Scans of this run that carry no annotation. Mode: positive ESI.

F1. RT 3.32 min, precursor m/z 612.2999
mz,intensity
589.3228,18
475.2411,14
443.2213,14
265.1133,40
238.1168,18
237.1219,100
235.1155,24
136.0761,24
129.1021,15
120.0762,18
110.0692,23

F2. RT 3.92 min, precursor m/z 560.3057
mz,intensity
560.3028,100
557.8036,6
557.2943,9

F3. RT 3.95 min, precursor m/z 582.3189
mz,intensity
582.3174,100
579.8170,5
579.3094,6
177.1083,2
144.0782,5
133.0827,4

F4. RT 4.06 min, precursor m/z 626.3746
mz,intensity
624.0300,30
623.0274,100
622.0231,4
559.0173,4
542.0096,3
541.0052,12
540.0051,3
478.9883,4

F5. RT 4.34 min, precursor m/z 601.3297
mz,intensity
601.3292,100
599.6605,32
599.3253,33
221.1375,14
188.1056,12
177.1097,36
166.0864,17
155.1006,7
144.0760,18
133.0850,49
124.0797,12
102.0658,7
89.0595,41
80.0539,6

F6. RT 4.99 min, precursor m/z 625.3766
mz,intensity
623.0270,26
622.0244,100
558.0121,4
540.0013,12
477.9854,5
475.9905,3

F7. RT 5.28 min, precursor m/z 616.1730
mz,intensity
616.1718,100
614.1777,6
559.1550,3
558.1622,11
558.0148,7
557.1576,34
555.1673,3
540.0047,10
498.1446,3
477.9869,6
475.9893,4
455.9805,2
413.9694,3
393.9619,3

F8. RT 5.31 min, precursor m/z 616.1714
mz,intensity
616.1719,100
614.1765,8
558.1617,14
558.0111,5
557.1590,33
540.0021,16
477.9836,9
475.9907,7
455.9791,5
415.9682,3
413.9750,3
393.9764,4
351.9599,4
331.9524,3

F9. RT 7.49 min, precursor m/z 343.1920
mz,intensity
343.1923,100
263.0898,3
211.0600,3
201.0448,4
146.9928,4
141.0216,3

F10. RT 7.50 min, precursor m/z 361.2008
mz,intensity
359.1685,7
355.2077,11
338.2057,16
337.2027,100
320.1943,6
319.1917,28
192.9895,6
178.9745,6
166.9992,10
144.9940,6
143.0002,7
130.9964,7

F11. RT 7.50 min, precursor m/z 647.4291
mz,intensity
645.4077,8
362.2077,9
361.2026,39
344.1944,28
343.1915,100
327.2131,5

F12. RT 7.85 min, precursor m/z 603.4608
mz,intensity
358.2343,9
357.2288,41
340.2205,17
339.2182,100
322.2075,6
321.2078,21

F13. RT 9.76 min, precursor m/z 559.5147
mz,intensity
559.5148,100
284.8104,3
184.8850,3

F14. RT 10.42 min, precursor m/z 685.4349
mz,intensity
685.4319,100
665.4503,1
553.3345,1
190.8996,3
80.9491,1

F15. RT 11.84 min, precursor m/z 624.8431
mz,intensity
623.0257,20
622.0247,100
558.0146,4
540.0042,15
393.9675,3
226.9486,11
216.9213,8
158.9626,7

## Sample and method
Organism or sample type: Homo sapiens
MS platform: impact
Clinical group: inflammatory bowel disease
Material: intestinal biopsy
Accession: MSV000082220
